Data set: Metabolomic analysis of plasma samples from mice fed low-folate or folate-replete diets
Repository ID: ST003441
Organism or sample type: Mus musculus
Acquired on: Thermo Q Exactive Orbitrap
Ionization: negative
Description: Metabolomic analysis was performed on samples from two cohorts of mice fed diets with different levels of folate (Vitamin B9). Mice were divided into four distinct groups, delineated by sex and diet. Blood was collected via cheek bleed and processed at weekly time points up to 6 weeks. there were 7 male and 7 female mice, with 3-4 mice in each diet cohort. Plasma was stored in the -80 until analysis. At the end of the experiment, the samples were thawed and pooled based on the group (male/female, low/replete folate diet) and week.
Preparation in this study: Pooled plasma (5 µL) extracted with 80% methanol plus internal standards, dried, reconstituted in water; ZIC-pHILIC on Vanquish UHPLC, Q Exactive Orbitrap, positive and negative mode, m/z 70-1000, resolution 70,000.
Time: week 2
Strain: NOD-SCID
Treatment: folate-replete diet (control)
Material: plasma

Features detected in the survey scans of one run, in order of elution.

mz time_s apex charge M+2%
159.067 761 3.4e4 - -
238.128 762 5.4e4 - -
164.072 762 3.4e4 - -
87.009 763 2.6e5 - -
216.982 763 4.6e4 - -
238.901 763 4.5e4 - -
136.863 763 4.1e4 - -
305.049 765 1.2e5 - -
211.098 765 4.0e4 - -
270.926 765 3.6e4 - -
174.947 766 1.9e5 - -
336.899 766 1.4e5 - -
234.914 766 9.9e4 - -
236.912 766 4.4e4 - -
118.051 766 3.8e4 - -
78.959 767 1.3e5 - -
139.007 767 1.1e5 - -
190.952 769 4.1e4 - -
194.906 771 6.4e4 - -
197.958 771 5.5e4 - -
170.997 772 1.3e5 - -
85.030 772 1.2e5 - -
154.999 772 9.0e4 - -
252.925 772 6.9e4 - -
338.888 772 3.8e4 - -
312.892 773 4.0e4 - -
396.866 774 3.6e4 - -
125.900 775 2.2e5 - -
159.114 775 5.9e4 - -
298.914 777 8.7e4 - -
188.940 777 6.6e4 - -
118.952 778 5.1e4 - -
337.899 778 4.1e4 - -
239.017 778 3.9e4 - -
293.892 778 3.6e4 - -
210.932 778 3.5e4 - -
356.063 778 3.4e4 - -
292.892 779 1.7e5 - -
139.007 779 1.2e5 - -
208.935 779 8.8e4 - -
234.922 779 4.4e4 - -
370.870 779 3.7e4 - -
76.970 780 4.2e5 - -
173.958 780 1.9e5 1 -
174.955 780 1.3e5 - -
155.947 780 9.1e4 - -
156.944 780 8.4e4 - -
204.914 780 6.1e4 - -
286.913 780 3.7e4 - -
96.970 781 4.2e5 - -
232.925 781 4.2e5 - -
406.903 781 7.8e4 - -
233.925 783 6.5e4 - -
158.944 783 5.4e4 - -
140.966 783 3.4e4 - -
310.903 784 9.1e4 - -
280.904 784 6.5e4 - -
335.903 784 4.4e4 - -
236.922 784 3.6e4 - -
134.973 785 7.4e4 - -
154.063 785 7.4e4 - -
122.968 786 8.6e4 - -
358.881 786 6.0e4 - -
314.887 786 4.0e4 - -
306.077 786 3.4e4 - -
180.959 787 5.7e4 - -
320.896 789 5.5e4 - -
224.916 791 5.5e4 - -
162.961 792 1.3e5 - -
228.932 792 8.7e4 - -
194.940 794 8.5e4 - -
244.906 794 4.0e4 - -
156.955 795 4.7e4 - -
140.979 796 6.3e4 - -
221.155 796 5.0e4 - -
222.916 797 4.5e4 - -
78.959 798 9.1e4 - -
206.950 800 4.2e4 - -
240.871 805 4.5e4 - -
94.993 806 7.2e4 - -
238.871 806 4.0e4 - -
386.034 807 1.5e5 - -
389.038 807 6.3e4 - -
287.040 808 4.9e4 - -
265.058 812 2.3e5 - -
243.082 812 4.4e4 - -
181.060 813 7.4e4 - -
314.190 813 5.6e4 - -
347.162 813 3.6e4 - -
185.091 814 3.3e5 - -
219.067 814 6.9e4 - -
419.151 814 6.6e4 1 -
334.143 814 4.6e4 - -
115.077 815 2.2e5 - -
203.089 815 1.0e5 - -
331.185 815 8.8e4 1 18
269.074 815 5.0e4 - -
433.146 815 4.9e4 - -
353.179 817 1.0e5 - -
427.010 817 3.9e4 - -
223.088 818 3.6e4 - -
146.096 818 3.5e4 - -
153.113 819 2.6e5 - -
251.063 819 5.5e4 - -
229.081 820 5.0e4 - -
371.177 821 3.7e4 - -
343.035 821 3.4e4 - -
96.009 823 5.9e4 - -
141.067 823 4.2e4 - -
235.122 823 3.8e4 - -
291.056 824 9.4e4 - -
313.187 825 4.5e5 - -
319.064 825 2.1e5 1 7
321.201 825 5.1e4 - -
285.039 828 3.5e4 - -
204.914 830 4.7e4 - -
357.028 830 3.6e4 - -
188.940 831 4.5e4 - -
206.950 831 3.6e4 - -
162.961 832 1.0e5 - -
228.932 835 4.9e4 - -
125.900 835 3.7e4 - -
320.896 835 3.5e4 - -
358.881 835 3.4e4 - -
134.973 836 4.4e4 - -
293.176 837 3.5e5 - -
341.193 838 2.3e5 1 -
381.204 838 4.5e4 - -
138.094 841 1.9e5 - -
125.900 842 5.0e4 - -
315.046 842 4.0e4 - -
121.030 843 2.9e5 - -
362.149 843 5.0e4 - -
271.082 844 5.6e4 - -
347.071 844 3.8e4 - -
138.094 846 3.7e5 - -
391.181 846 1.9e5 1 -
293.064 846 1.6e5 - -
384.193 846 1.5e5 1 -
355.056 846 4.0e4 - -
194.034 846 4.0e4 - -
156.078 847 3.9e5 1 -
521.329 847 3.1e5 1 -
347.217 847 2.6e5 1 -
80.965 847 2.2e5 - -
565.295 847 1.1e5 1 -
385.174 847 7.2e4 - -
229.062 847 6.7e4 - -
543.311 847 4.5e4 - -
705.452 847 3.9e4 - -
295.034 847 3.7e4 - -
587.275 847 3.6e4 - -
379.207 848 2.8e5 1 -
695.444 848 8.2e4 1 -
357.225 848 6.6e4 - -
165.089 848 4.2e4 - -
445.194 848 3.9e4 - -
179.064 848 3.9e4 - -
761.389 848 3.4e4 - -
138.094 849 3.5e5 - -
174.102 849 1.7e5 - -
531.337 849 1.1e5 1 -
196.090 849 5.7e4 - -
413.163 849 4.4e4 - -
114.936 850 8.0e4 - -
173.113 850 6.4e4 - -
115.077 852 2.2e5 - -
211.061 852 9.6e4 - -
294.180 852 6.9e4 - -
485.027 852 4.1e4 - -
575.303 852 3.6e4 - -
205.095 853 1.2e5 - -
182.110 853 8.1e4 - -
187.071 853 5.5e4 - -
173.045 853 3.6e4 - -
213.085 854 6.4e4 - -
253.077 854 5.8e4 - -
245.088 854 3.9e4 - -
279.069 855 6.0e4 - -
401.189 855 4.1e4 - -
235.079 856 2.4e5 - -
301.051 859 1.1e5 - -
121.030 861 2.8e5 - -
317.025 861 3.4e4 - -
125.900 864 3.4e4 - -
887.313 870 1.1e5 2 -
115.077 872 2.1e5 - -
187.121 873 5.5e4 - -
125.900 877 4.4e4 - -
196.929 878 3.4e4 - -
632.176 883 3.7e4 1 -
125.900 884 4.7e4 - -
145.099 887 2.2e5 - -
114.936 887 5.9e4 - -
78.959 892 5.4e4 - -
276.932 893 9.1e4 - -
121.030 895 2.9e5 - -
116.929 898 3.5e5 - -
145.099 899 1.8e5 - -
125.900 899 5.4e4 - -
74.994 899 4.0e4 - -
280.904 900 7.0e4 - -
134.961 900 4.4e4 - -
158.944 900 3.7e4 - -
117.929 904 4.2e4 - -
194.940 905 1.2e5 - -
80.965 906 2.0e5 - -
121.030 909 2.5e5 - -
125.900 909 5.2e4 - -
380.864 917 3.9e4 - -
358.882 918 7.6e4 - -
114.933 918 6.8e4 - -
115.077 920 2.0e5 - -
298.914 921 1.1e5 - -
121.030 922 2.6e5 - -
257.925 922 5.8e4 - -
259.921 927 4.4e4 - -
125.900 933 6.5e4 - -
258.922 934 2.1e5 - -
809.261 934 9.7e4 2 -
194.906 938 4.3e5 - -
78.959 939 4.7e4 - -
272.884 943 8.6e4 - -
336.899 945 1.7e5 1 15
370.870 945 6.3e4 1 19
294.889 945 4.1e4 - -
260.874 946 2.4e5 - -
406.904 946 2.4e5 1 13
139.007 946 2.0e5 - -
254.982 946 1.1e5 - -
118.942 946 4.6e4 - -
378.844 946 3.5e4 - -
121.030 948 2.7e5 - -
158.926 948 1.0e5 - -
282.856 948 9.7e4 - -
484.881 948 5.5e4 1 -
396.867 948 4.7e4 - -
210.932 948 3.5e4 - -
135.945 948 3.5e4 - -
335.903 949 4.3e4 - -
80.965 950 2.1e5 - -
292.892 951 2.4e5 - -
318.859 951 1.5e5 - -
78.959 951 5.4e4 - -
340.841 951 4.8e4 - -
208.935 954 8.0e4 - -
140.966 957 5.1e4 - -
297.918 957 3.5e4 - -
170.997 959 1.6e5 - -
78.959 959 4.2e4 - -
94.993 960 1.3e5 - -
310.903 961 1.5e5 - -
233.925 961 1.2e5 - -
195.906 961 7.1e4 - -
121.030 962 2.6e5 - -
328.926 962 1.7e5 - -
125.900 962 9.8e4 - -
114.936 966 5.6e4 - -
293.892 966 5.4e4 - -
311.902 967 3.5e4 - -
194.869 968 4.3e4 - -
286.913 972 4.0e4 - -
90.972 977 1.1e5 - -
174.955 978 1.9e5 - -
156.944 978 1.4e5 - -
115.077 980 2.1e5 - -
265.149 980 3.6e4 - -
206.047 982 7.2e4 - -
392.865 982 5.9e4 - -
220.937 983 7.3e4 - -
121.030 985 2.8e5 - -
80.965 985 2.2e5 - -
414.847 985 5.5e4 - -
114.936 985 5.2e4 - -
155.947 989 1.4e5 - -
173.958 990 3.0e5 - -
121.030 990 2.5e5 - -
314.887 991 1.1e5 - -
121.030 998 2.5e5 - -
78.959 1002 3.5e4 - -
121.030 1006 2.3e5 - -
250.948 1006 1.2e5 - -
174.963 1006 4.7e4 - -
156.956 1007 7.0e4 - -
234.933 1013 4.1e4 - -
114.936 1016 5.4e4 - -
94.993 1017 1.6e5 - -
126.056 1017 3.5e4 - -
121.030 1018 2.7e5 - -
234.922 1019 7.8e4 - -
172.971 1028 7.1e4 - -
436.829 1033 3.8e4 - -
114.936 1034 4.9e4 - -
420.856 1034 3.8e4 - -
138.942 1034 3.5e4 - -
320.897 1035 7.3e4 - -
121.030 1036 2.5e5 - -
336.869 1036 4.1e4 - -
116.960 1036 4.1e4 - -
180.959 1038 1.1e5 - -
360.889 1040 3.7e4 - -
121.030 1041 2.5e5 - -
222.916 1042 9.3e4 - -
254.920 1042 7.8e4 - -
154.960 1044 7.8e4 - -
114.936 1046 4.8e4 - -
312.012 1050 7.2e4 - -
354.880 1050 5.0e4 - -
178.935 1051 4.2e4 - -
204.914 1052 1.3e5 - -
140.979 1053 2.0e5 - -
312.903 1053 5.0e4 - -
244.906 1055 1.3e5 - -
246.930 1055 9.7e4 1 18
262.908 1055 6.6e4 - -
376.862 1055 6.0e4 - -
194.953 1055 3.7e4 - -
310.878 1056 1.2e5 - -
350.871 1056 9.8e4 - -
377.984 1056 4.8e4 - -
417.977 1056 4.3e4 - -
416.843 1057 7.9e4 - -
394.852 1057 3.6e4 - -
434.858 1058 7.0e4 - -
456.835 1058 5.5e4 - -
540.822 1058 4.8e4 - -
646.788 1058 4.2e4 - -
474.849 1058 3.9e4 - -
397.860 1058 3.9e4 - -
840.706 1058 3.7e4 - -
628.773 1058 3.4e4 - -
384.877 1059 1.4e5 - -
408.856 1059 7.2e4 - -
417.864 1059 6.5e4 1 -
114.936 1059 5.8e4 - -
375.870 1059 5.2e4 - -
640.784 1059 5.0e4 - -
336.890 1059 4.5e4 - -
351.891 1059 4.5e4 - -
373.886 1059 4.5e4 - -
356.886 1059 4.4e4 - -
344.878 1059 3.9e4 - -
462.850 1059 3.8e4 - -
726.752 1059 3.6e4 - -
291.896 1059 3.4e4 - -
125.900 1061 1.1e5 - -
746.750 1061 4.1e4 - -
735.757 1061 4.0e4 - -
123.902 1062 3.1e5 - -
788.741 1062 5.8e4 - -
852.719 1062 5.3e4 - -
841.725 1062 5.1e4 - -
82.975 1062 4.6e4 - -
860.053 1063 2.0e5 - -
895.375 1063 1.4e5 - -
860.386 1063 7.8e4 - -
878.215 1063 7.6e4 2 -
754.423 1063 5.8e4 - -
127.898 1063 4.7e4 - -
799.731 1063 3.8e4 - -
93.019 1063 3.6e4 - -
125.900 1064 9.6e4 - -
944.027 1064 7.9e4 - -
739.764 1064 6.8e4 - -
170.119 1064 5.0e4 - -
306.922 1064 3.9e4 - -
82.975 1067 3.3e5 - -
80.965 1067 2.8e5 - -
200.958 1067 8.2e4 - -
825.398 1067 7.5e4 - -
163.014 1069 1.7e5 - -
162.903 1069 1.1e5 - -
696.776 1070 2.1e5 - -
208.955 1070 2.0e5 - -
825.231 1070 2.0e5 - -
315.403 1070 1.8e5 - -
166.954 1070 1.2e5 - -
189.009 1070 8.9e4 - -
122.963 1071 2.7e5 - -
91.640 1071 2.6e5 - -
873.384 1071 1.6e5 - -
74.991 1071 1.2e5 - -
588.837 1071 1.1e5 - -
334.736 1071 9.4e4 - -
802.742 1072 3.7e5 - -
164.978 1072 2.2e5 - -
228.842 1072 1.9e5 - -
185.972 1072 1.6e5 - -
142.983 1072 1.4e5 - -
83.726 1072 1.0e5 - -
188.871 1072 1.0e5 - -
73.728 1072 9.3e4 - -
331.895 1072 9.0e4 - -
162.984 1072 7.5e4 - -
207.954 1073 3.4e5 - -
188.931 1073 3.2e5 - -
767.418 1073 3.0e5 - -
686.281 1073 3.0e5 2 -
294.887 1073 3.0e5 - -
792.246 1073 2.9e5 - -
